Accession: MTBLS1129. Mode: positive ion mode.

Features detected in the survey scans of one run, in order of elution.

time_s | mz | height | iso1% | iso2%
18 | 126.998 | 7.4e3 | - | -
18 | 274.968 | 6.8e3 | - | -
18 | 168.026 | 6.0e3 | - | -
18 | 369.685 | 5.4e3 | - | -
18 | 186.037 | 4.7e3 | - | -
18 | 82.014 | 2.0e4 | - | -
18 | 239.969 | 1.6e4 | - | -
18 | 178.121 | 1.5e4 | - | -
18 | 244.168 | 1.4e4 | - | -
18 | 126.102 | 1.4e4 | - | -
18 | 198.941 | 1.3e4 | 19 | -
18 | 146.031 | 1.1e4 | - | -
18 | 95.059 | 1.1e4 | - | -
18 | 186.636 | 9.4e3 | - | -
18 | 323.094 | 8.0e3 | 33 | -
18 | 262.010 | 7.7e3 | - | -
18 | 124.041 | 7.2e3 | - | -
18 | 168.566 | 7.0e3 | - | -
18 | 199.613 | 5.9e3 | - | -
18 | 125.038 | 5.8e3 | - | -
18 | 341.103 | 5.8e3 | - | -
18 | 300.079 | 5.4e3 | - | -
18 | 159.561 | 4.9e3 | - | -
18 | 73.532 | 4.4e3 | - | -
18 | 258.146 | 3.5e3 | - | -
18 | 197.621 | 3.1e3 | - | -
19 | 109.075 | 1.8e4 | - | -
19 | 204.135 | 1.3e4 | - | -
19 | 372.262 | 1.1e4 | 18 | -
19 | 222.156 | 9.3e3 | - | -
19 | 261.157 | 6.3e3 | - | -
19 | 262.143 | 5.3e3 | - | -
19 | 342.101 | 4.0e3 | - | -
19 | 276.157 | 3.4e3 | - | -
19 | 218.151 | 1.2e4 | - | -
19 | 432.201 | 8.7e3 | - | -
19 | 171.150 | 5.2e3 | - | -
19 | 317.053 | 4.2e3 | - | -
19 | 448.179 | 4.2e3 | - | -
19 | 298.189 | 3.1e3 | - | -
